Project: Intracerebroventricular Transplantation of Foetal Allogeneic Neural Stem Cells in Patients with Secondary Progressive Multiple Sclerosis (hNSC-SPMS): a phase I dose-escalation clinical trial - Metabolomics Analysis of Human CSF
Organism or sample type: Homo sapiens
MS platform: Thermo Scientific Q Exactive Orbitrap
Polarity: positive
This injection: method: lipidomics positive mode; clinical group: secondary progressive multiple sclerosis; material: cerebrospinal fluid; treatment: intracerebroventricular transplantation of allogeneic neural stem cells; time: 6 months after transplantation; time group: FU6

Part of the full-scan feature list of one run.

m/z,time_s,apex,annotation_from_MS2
433.0753,73,3.2e5,
212.0808,73,3.0e5,
168.0549,73,2.9e5,
171.0138,73,2.9e5,
284.0290,73,2.9e5,
230.9806,73,2.9e5,
268.9780,73,2.9e5,
408.1172,74,1.3e6,
391.0904,74,8.7e5,
359.0281,74,4.3e5,
433.1376,74,4.2e5,
355.2839,75,1.2e6,
395.2764,75,4.9e5,
184.0818,78,1.6e6,
325.2346,89,5.7e5,
285.2421,89,2.9e5,
463.1300,93,1.1e8,C23H22F3N2O3S+
445.1195,93,6.2e7,
480.1566,93,3.0e7,
485.1120,93,2.3e7,
429.0883,93,7.6e6,
501.0859,93,4.7e6,
508.1881,93,4.0e6,
521.1833,93,3.0e6,
241.0739,93,2.8e6,
467.1235,93,2.0e6,
494.1723,93,1.2e6,
449.1134,93,1.1e6,
462.1462,93,1.0e6,
373.0800,93,5.5e5,
267.0341,93,4.9e5,
507.0952,93,4.8e5,
242.0728,93,4.1e5,
489.1062,93,4.0e5,
243.0709,93,3.5e5,
371.1008,94,1.2e8,
297.0822,94,1.2e8,
223.0634,94,9.7e7,
299.0615,94,5.0e7,
281.0506,94,2.7e7,
355.0695,94,2.4e7,
341.1083,94,2.3e7,
225.0427,94,1.9e7,
209.1022,94,1.7e7,
224.0624,94,1.3e7,
322.0774,94,1.1e7,
300.0607,94,9.8e6,
225.0602,94,9.6e6,
149.0448,94,8.3e6,
283.1209,94,8.2e6,
167.0553,94,7.3e6,
301.0580,94,6.7e6,
227.0219,94,6.2e6,
191.0916,94,5.9e6,
190.0712,94,5.4e6,
211.0815,94,5.4e6,
248.0586,94,5.3e6,
282.0496,94,5.0e6,
250.0379,94,3.7e6,
283.0474,94,3.5e6,
251.1491,94,3.4e6,
151.0240,94,3.3e6,
285.1002,94,3.3e6,
264.0900,94,3.2e6,
207.0313,94,3.0e6,
229.0012,94,2.9e6,
169.0346,94,2.7e6,
226.0420,94,2.6e6,
283.0303,94,2.4e6,
338.1086,94,2.3e6,
192.0505,94,2.3e6,
323.0766,94,2.0e6,
287.0794,94,2.0e6,
227.0394,94,1.9e6,
252.0171,94,1.9e6,
210.1017,94,1.5e6,
267.0896,94,1.4e6,
324.0739,94,1.4e6,
375.0935,94,1.3e6,
289.0587,94,1.3e6,
193.0710,94,1.2e6,
284.1204,94,1.1e6,
357.1396,94,1.1e6,
359.1189,94,1.1e6,
271.0481,94,9.5e5,
150.0443,94,9.0e5,
227.1126,94,8.9e5,
302.0570,94,8.7e5,
285.1173,94,8.3e5,
168.0548,94,8.0e5,
228.0210,94,8.0e5,
249.0572,94,6.6e5,
192.0911,94,6.3e5,
266.9979,94,6.3e5,
213.0608,94,6.2e5,
174.0400,94,6.0e5,
179.8773,94,5.9e5,
285.0095,94,5.8e5,
229.0188,94,5.7e5,
268.9780,94,5.7e5,
212.0808,94,5.4e5,
343.0890,94,5.1e5,
171.0138,94,4.8e5,
147.0657,94,4.7e5,
265.0890,94,4.6e5,
208.0314,94,4.2e5,
152.0235,94,4.1e5,
284.0290,94,4.0e5,
230.0004,94,3.9e5,
331.1054,94,3.5e5,
266.0868,94,3.4e5,
230.9806,94,3.3e5,
252.0348,94,3.3e5,
230.9980,94,3.0e5,
153.0033,94,2.9e5,
303.0547,94,2.9e5,
389.1112,95,4.0e7,
406.1379,95,2.0e6,
269.0689,95,1.5e6,
253.1284,95,9.8e5,
393.1047,95,5.2e5,
266.0691,95,5.1e5,
251.0366,95,4.4e5,
286.0995,95,4.3e5,
471.1018,95,3.6e5,
408.1171,98,2.2e6,
391.0904,98,1.5e6,
355.2839,98,1.4e6,
403.1270,98,1.4e6,
237.0791,98,1.3e6,
359.0282,98,8.0e5,
433.1377,98,7.9e5,
420.1534,98,6.0e5,
395.2763,98,5.8e5,
425.1089,98,4.7e5,
357.0499,98,2.9e5,
558.1339,104,1.3e6,
630.1725,104,4.4e5,
671.1986,104,3.8e5,
353.2661,107,8.4e5,
695.3573,107,6.5e5,
313.2731,107,5.8e5,
521.1178,107,3.0e5,
654.3305,109,1.9e6,
637.3041,109,1.5e6,
331.2836,109,3.8e5,
371.1007,110,2.4e8,
554.1752,110,1.9e8,
537.1488,110,4.1e7,
355.0694,110,3.6e7,
519.1383,110,1.7e7,
595.2015,110,1.4e7,
559.1307,110,1.2e7,
357.0658,110,6.0e6,
315.0925,110,3.9e6,
575.1044,110,3.9e6,
582.2063,110,3.3e6,
375.0934,110,2.7e6,
503.1068,110,1.7e6,
568.1912,110,9.7e5,
266.9977,110,7.2e5,
523.1357,110,6.9e5,
341.0528,110,5.0e5,
125.1003,110,3.0e5,
618.1008,111,1.0e6,
325.2348,112,3.7e5,
285.2420,112,3.1e5,
289.0585,114,8.4e5,
268.9780,114,5.5e5,
285.0093,114,4.7e5,
208.0314,114,3.4e5,
463.1300,115,1.1e8,C23H22F3N2O3S+
297.0821,115,9.4e7,
223.0633,115,8.1e7,
445.1195,115,7.5e7,
299.0614,115,3.7e7,
281.0505,115,2.1e7,
298.0819,115,2.0e7,
341.1083,115,1.9e7,
485.1120,115,1.7e7,
209.1022,115,1.5e7,
299.0786,115,1.3e7,
225.0426,115,1.3e7,
224.0626,115,1.1e7,
429.0883,115,8.7e6,
225.0601,115,8.3e6,
283.1208,115,7.8e6,
322.0773,115,7.1e6,
300.0605,115,6.5e6,
167.0553,115,6.2e6,
149.0447,115,6.0e6,
191.0916,115,5.1e6,
301.0580,115,4.9e6,
227.0219,115,4.2e6,
190.0712,115,4.1e6,
248.0586,115,3.7e6,
251.1490,115,3.6e6,
282.0499,115,3.6e6,
241.0739,115,3.3e6,
501.0859,115,3.2e6,
508.1883,115,3.2e6,
285.1001,115,2.9e6,
283.0473,115,2.8e6,
521.1831,115,2.7e6,
264.0899,115,2.5e6,
207.0319,115,2.5e6,
467.1236,115,2.1e6,
250.0379,115,2.1e6,
229.0012,115,2.1e6,
283.0302,115,1.8e6,
151.0240,115,1.7e6,
338.1085,115,1.7e6,
226.0418,115,1.6e6,
449.1139,115,1.6e6,
287.0794,115,1.5e6,
169.0345,115,1.4e6,
323.0766,115,1.4e6,
210.1017,115,1.3e6,
357.1396,115,1.1e6,
462.1463,115,1.1e6,
192.0505,115,1.0e6,
252.0171,115,1.0e6,
269.0688,115,9.8e5,
284.1207,115,9.5e5,
324.0738,115,9.1e5,
359.1191,115,8.8e5,
193.0710,115,8.7e5,
285.1173,115,7.4e5,
227.1126,115,6.7e5,
168.0548,115,6.3e5,
150.0443,115,6.3e5,
271.0480,115,6.2e5,
302.0573,115,5.9e5,
228.0211,115,5.7e5,
192.0911,115,5.5e5,
343.0893,115,5.1e5,
242.0727,115,4.9e5,
249.0572,115,4.9e5,
179.8773,115,4.7e5,
266.0691,115,4.1e5,
174.0400,115,3.7e5,
250.0554,115,3.4e5,
213.0607,115,3.3e5,
210.9906,115,3.2e5,
267.0343,115,3.2e5,
212.0806,115,3.1e5,
243.0708,115,3.0e5,
284.0290,115,3.0e5,
494.1722,116,5.8e6,
477.1459,116,1.9e6,
237.0790,116,1.3e6,
540.1234,116,7.5e5,
499.1276,116,3.9e5,
704.1888,117,4.4e5,
745.2176,117,2.9e5,
480.1567,118,4.2e7,
484.1513,118,9.0e5,
489.1454,118,8.4e5,
545.1201,118,5.8e5,
341.0169,118,5.8e5,
546.1214,118,3.6e5,
547.1176,118,3.5e5,
561.0976,118,3.0e5,
505.1770,120,6.5e6,
415.0361,120,3.1e6,
403.1269,120,1.4e6,
431.0677,120,1.1e6,
359.0282,120,9.9e5,
507.0951,120,9.3e5,
486.1450,120,5.7e5,
547.2241,120,5.4e5,
433.1376,120,4.6e5,
475.0938,120,4.4e5,
391.0901,120,3.6e5,
487.1665,120,3.5e5,
420.1532,120,3.3e5,
690.1399,121,1.4e6,
449.0789,121,3.7e5,
425.1091,121,3.5e5,
628.1939,123,1.4e8,
669.2201,123,1.7e7,
633.1491,123,5.7e6,
611.1676,123,5.2e6,
593.1571,123,3.6e6,
649.1230,123,1.6e6,
657.2252,123,9.7e5,
651.1221,123,8.7e5,
636.1491,123,8.3e5,
642.2090,123,5.1e5,
674.2156,123,3.2e5,
558.1351,125,1.7e6,
654.3307,128,2.1e6,
637.3042,128,1.7e6,
614.1427,128,1.0e6,
695.3569,128,5.4e5,
616.1417,128,2.9e5,
371.1008,130,2.7e8,
554.1754,130,2.3e8,
537.1490,130,4.9e7,
519.1385,130,2.2e7,
595.2017,130,1.5e7,
559.1309,130,1.3e7,
356.0692,130,1.1e7,
568.1909,130,8.5e6,
415.1269,130,6.5e6,
582.2065,130,3.2e6,
575.1046,130,3.0e6,
375.0933,130,2.9e6,
503.1071,130,2.6e6,
147.0656,130,7.4e5,
341.0527,130,5.8e5,
317.0890,130,5.1e5,
536.1654,130,3.7e5,
581.1144,130,3.5e5,
371.3019,130,3.2e5,
315.0926,131,4.8e6,
316.0920,131,9.0e5,
359.0621,131,3.4e5,
632.1714,132,2.0e6,
523.0971,132,1.3e6,
635.1273,132,1.1e6,
353.2661,132,1.0e6,
595.1366,132,9.8e5,
618.1009,132,9.6e5,
313.2731,132,5.5e5,
583.1541,132,5.0e5,
331.2835,132,4.1e5,
613.1445,132,3.1e5,
579.1026,133,3.9e5,
702.2124,134,2.5e7,
743.2389,134,5.6e6,
707.1675,134,1.0e6,
667.1761,134,3.9e5,
723.1426,134,3.3e5,
505.0859,136,4.2e5,
494.1724,137,8.0e6,
477.1461,137,3.2e6,
237.0790,137,1.8e6,
540.1237,137,1.1e6,
499.1279,137,6.8e5,
449.1152,137,4.9e5,
373.0809,137,4.2e5,
535.1993,137,3.3e5,
338.3414,138,1.9e6,
480.1568,141,4.5e7,
463.1302,141,4.2e7,
505.1771,141,1.1e7,
429.0884,141,7.7e6,
485.1121,141,6.8e6,
415.0362,141,3.8e6,
690.1396,141,2.2e6,
523.1879,141,2.1e6,
489.1458,141,1.2e6,
507.0947,141,1.2e6,
359.0282,141,1.1e6,
547.2242,141,1.1e6,
501.0859,141,1.0e6,
484.1510,141,9.8e5,
447.0993,141,9.6e5,
433.1376,141,8.2e5,
486.1458,141,8.0e5,
475.0942,141,7.8e5,
467.1243,141,7.5e5,
341.0166,141,6.2e5,
545.1202,141,5.8e5,
487.1667,141,5.4e5,
391.0904,141,4.6e5,
401.0753,141,4.1e5,
326.9645,141,4.0e5,
546.1210,141,3.6e5,
605.1778,141,3.5e5,
561.0979,141,3.1e5,
382.0437,141,3.0e5,
642.2093,142,2.1e6,
628.1941,143,1.5e8,
669.2203,143,1.7e7,
633.1492,143,6.3e6,
611.1677,143,5.9e6,
593.1572,143,4.0e6,
649.1232,143,1.7e6,
656.2254,143,1.5e6,
577.1254,143,4.7e5,
242.0727,143,3.3e5,
776.2313,144,1.9e6,
818.2578,144,6.1e5,
284.2945,146,7.2e5,
568.1913,149,1.4e7,
609.2179,149,1.7e6,
614.1427,149,1.2e6,
521.1359,149,1.1e6,
573.1465,149,4.4e5,
551.1651,149,3.5e5,
503.1074,151,5.9e5,
391.2839,152,7.4e6,
630.1735,152,6.6e6,
413.2659,152,1.5e6,
149.0233,152,1.4e6,
595.1363,152,1.2e6,
635.1286,152,1.2e6,
279.1590,152,9.9e5,
